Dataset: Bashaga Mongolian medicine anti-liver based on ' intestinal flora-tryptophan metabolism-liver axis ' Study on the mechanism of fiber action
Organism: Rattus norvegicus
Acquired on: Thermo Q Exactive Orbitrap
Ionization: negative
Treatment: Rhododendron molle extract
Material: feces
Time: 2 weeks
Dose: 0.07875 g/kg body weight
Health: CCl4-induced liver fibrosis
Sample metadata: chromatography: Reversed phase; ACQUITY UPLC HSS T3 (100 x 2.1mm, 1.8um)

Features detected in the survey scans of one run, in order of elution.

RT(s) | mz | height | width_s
117 | 220.8580 | 2.6e5 | 9
117 | 245.8360 | 2.0e5 | 11
117 | 146.9603 | 1.7e5 | 101
117 | 222.8109 | 1.6e5 | 9
117 | 247.8330 | 1.4e5 | 11
117 | 228.8457 | 1.4e5 | 11
117 | 186.9028 | 1.3e5 | 9
117 | 178.8796 | 1.3e5 | 9
117 | 183.8476 | 1.2e5 | 9
117 | 193.8389 | 1.2e5 | 9
117 | 142.9128 | 1.2e5 | 11
117 | 210.8668 | 1.2e5 | 9
117 | 200.8503 | 1.2e5 | 13
117 | 222.8566 | 1.1e5 | 9
117 | 239.8865 | 1.0e5 | 11
117 | 272.8553 | 9.2e4 | 9
117 | 178.8711 | 9.1e4 | 9
117 | 230.8426 | 9.0e4 | 11
117 | 191.8418 | 9.0e4 | 9
117 | 202.8475 | 7.6e4 | 9
117 | 227.8695 | 7.0e4 | 11
117 | 148.8785 | 6.8e4 | 11
117 | 185.8446 | 6.4e4 | 9
117 | 192.9282 | 5.7e4 | 62
117 | 104.9267 | 5.0e4 | 56
117 | 195.8367 | 4.8e4 | 9
117 | 304.9149 | 4.8e4 | 54
117 | 116.9311 | 3.9e4 | 60
117 | 209.9184 | 3.8e4 | 52
117 | 230.8815 | 3.3e4 | 37
117 | 154.9318 | 3.1e4 | 37
117 | 204.9661 | 2.6e4 | 26
119 | 190.9277 | 4.4e5 | 69
119 | 191.9456 | 4.0e5 | 58
119 | 225.9262 | 3.2e5 | 56
119 | 207.9181 | 1.9e5 | 58
119 | 208.9359 | 1.7e5 | 56
119 | 224.9084 | 1.3e5 | 41
119 | 241.8823 | 8.7e4 | 33
119 | 198.9358 | 7.9e4 | 69
119 | 180.9118 | 6.2e4 | 56
119 | 362.8754 | 5.6e4 | 94
119 | 152.8939 | 5.1e4 | 26
119 | 210.8793 | 4.8e4 | 9
119 | 153.8990 | 4.5e4 | 37
119 | 129.9746 | 4.3e4 | 62
119 | 193.9517 | 4.2e4 | 37
119 | 126.8799 | 3.7e4 | 22
119 | 170.8700 | 3.6e4 | 20
119 | 245.9039 | 3.4e4 | 35
119 | 255.8647 | 3.4e4 | 9
119 | 280.8678 | 3.2e4 | 52
119 | 197.9058 | 3.1e4 | 52
119 | 233.8431 | 3.0e4 | 50
119 | 256.8931 | 2.8e4 | 35
121 | 307.8560 | 2.3e5 | 58
121 | 216.8532 | 2.1e5 | 56
121 | 320.8863 | 1.4e5 | 58
121 | 150.9818 | 9.0e4 | 62
121 | 226.9088 | 6.8e4 | 52
121 | 263.8765 | 5.6e4 | 54
121 | 337.8766 | 5.1e4 | 54
121 | 297.8271 | 5.1e4 | 52
121 | 233.8556 | 5.1e4 | 52
121 | 187.8729 | 4.8e4 | 35
121 | 205.9149 | 4.6e4 | 35
121 | 144.9422 | 4.5e4 | 62
121 | 175.9678 | 4.5e4 | 54
121 | 245.9031 | 3.6e4 | 54
121 | 159.8858 | 3.5e4 | 58
121 | 199.8861 | 2.8e4 | 37
121 | 296.8101 | 2.7e4 | 30
121 | 232.9390 | 2.7e4 | 17
123 | 246.8862 | 8.9e4 | 73
123 | 258.9018 | 5.2e4 | 30
123 | 172.8626 | 4.0e4 | 52
123 | 322.8865 | 3.1e4 | 52
123 | 170.9406 | 3.0e4 | 28
123 | 250.9076 | 3.0e4 | 45
126 | 102.9475 | 1.6e5 | 69
126 | 203.8446 | 9.0e4 | 56
126 | 291.8837 | 8.5e4 | 39
126 | 324.8460 | 7.9e4 | 54
126 | 197.8890 | 6.8e4 | 39
126 | 278.8647 | 6.4e4 | 39
126 | 286.8966 | 5.5e4 | 32
126 | 336.8586 | 4.9e4 | 56
126 | 217.8603 | 4.8e4 | 52
126 | 308.8636 | 3.8e4 | 30
126 | 205.9353 | 3.8e4 | 58
126 | 204.9020 | 3.5e4 | 50
126 | 184.9144 | 3.0e4 | 52
126 | 232.8971 | 2.8e4 | 60
128 | 205.8391 | 3.6e5 | 32
128 | 133.0131 | 1.6e5 | 20
128 | 127.8691 | 1.5e5 | 52
128 | 231.9313 | 1.2e5 | 71
128 | 209.8332 | 1.1e5 | 30
128 | 179.8410 | 8.5e4 | 32
128 | 214.8919 | 6.0e4 | 32
128 | 152.8939 | 6.0e4 | 17
128 | 278.8531 | 5.9e4 | 60
128 | 241.9112 | 5.5e4 | 37
128 | 163.9126 | 5.5e4 | 43
128 | 148.9178 | 5.4e4 | 62
128 | 244.8966 | 5.0e4 | 41
128 | 308.8738 | 4.6e4 | 41
128 | 206.8239 | 4.1e4 | 43
128 | 165.8430 | 3.8e4 | 39
128 | 257.8563 | 3.8e4 | 60
128 | 118.9974 | 3.4e4 | 11
128 | 303.8868 | 3.3e4 | 26
128 | 295.7362 | 3.3e4 | 22
128 | 297.7333 | 3.3e4 | 26
128 | 338.8590 | 3.2e4 | 37
128 | 198.8845 | 2.9e4 | 28
128 | 181.8380 | 2.8e4 | 32
128 | 244.8843 | 2.8e4 | 13
128 | 188.9324 | 2.7e4 | 54
128 | 366.7767 | 2.7e4 | 15
128 | 228.9043 | 2.7e4 | 52
128 | 341.8361 | 2.7e4 | 32
128 | 210.9129 | 2.6e4 | 50
130 | 249.8924 | 6.6e4 | 41
130 | 202.9408 | 6.3e4 | 47
130 | 205.8603 | 5.7e4 | 54
130 | 309.8564 | 5.4e4 | 50
130 | 233.8793 | 5.3e4 | 30
130 | 278.8412 | 4.5e4 | 50
130 | 234.0193 | 4.3e4 | 17
130 | 305.8403 | 3.0e4 | 22
130 | 186.8554 | 3.0e4 | 52
130 | 163.9504 | 2.9e4 | 65
130 | 161.8837 | 2.9e4 | 30
132 | 290.9685 | 6.8e4 | 19
132 | 381.1514 | 3.8e4 | 9
132 | 178.9151 | 3.7e4 | 41
132 | 310.8571 | 3.0e4 | 50
132 | 207.0505 | 2.9e4 | 34
132 | 153.0217 | 2.7e4 | 15
132 | 251.8898 | 2.6e4 | 30
134 | 222.8737 | 3.8e5 | 41
134 | 210.0878 | 1.7e5 | 11
134 | 195.9673 | 8.8e4 | 54
134 | 200.8803 | 5.5e4 | 69
134 | 188.9121 | 5.3e4 | 54
134 | 174.0399 | 3.9e4 | 39
134 | 189.8699 | 3.8e4 | 50
134 | 196.9257 | 3.5e4 | 52
134 | 307.9585 | 3.5e4 | 13
134 | 185.8921 | 3.5e4 | 45
136 | 245.9707 | 2.2e5 | 17
136 | 116.0341 | 8.2e4 | 13
136 | 276.0037 | 6.5e4 | 15
136 | 297.9298 | 6.3e4 | 15
136 | 244.9625 | 5.3e4 | 15
136 | 292.9938 | 4.0e4 | 13
136 | 288.9527 | 3.9e4 | 13
136 | 231.0230 | 3.9e4 | 17
136 | 259.9992 | 2.8e4 | 15
136 | 201.9802 | 2.7e4 | 17
139 | 122.8930 | 4.2e5 | 58
139 | 207.8361 | 3.9e5 | 30
139 | 251.8457 | 3.4e5 | 30
139 | 224.8707 | 3.4e5 | 39
139 | 199.8494 | 3.2e5 | 67
139 | 231.8823 | 1.5e5 | 30
139 | 163.9278 | 1.4e5 | 58
139 | 124.8900 | 1.4e5 | 58
139 | 270.9107 | 1.4e5 | 13
139 | 224.9209 | 1.2e5 | 58
139 | 206.8603 | 1.1e5 | 30
139 | 196.8844 | 1.1e5 | 73
139 | 217.8652 | 8.8e4 | 37
139 | 112.9844 | 8.7e4 | 67
139 | 272.9078 | 7.5e4 | 15
139 | 192.9582 | 6.6e4 | 58
139 | 228.8664 | 5.8e4 | 30
139 | 322.1144 | 5.5e4 | 22
139 | 118.9315 | 4.9e4 | 103
139 | 171.8651 | 4.8e4 | 37
139 | 246.8639 | 4.7e4 | 39
139 | 280.9398 | 4.3e4 | 20
139 | 262.9608 | 4.2e4 | 15
139 | 247.8533 | 4.1e4 | 45
139 | 174.8631 | 3.7e4 | 50
139 | 324.9486 | 3.6e4 | 13
139 | 235.9415 | 3.3e4 | 22
139 | 256.8462 | 3.2e4 | 50
139 | 182.8959 | 3.0e4 | 11
139 | 214.0327 | 3.0e4 | 15
139 | 248.9216 | 2.9e4 | 35
139 | 351.7913 | 2.8e4 | 39
139 | 295.8313 | 2.6e4 | 30
141 | 249.8487 | 4.9e5 | 32
141 | 226.8236 | 2.5e5 | 45
141 | 176.8361 | 2.4e5 | 45
141 | 125.8720 | 2.3e5 | 50
141 | 232.8584 | 2.1e5 | 30
141 | 103.9189 | 2.0e5 | 62
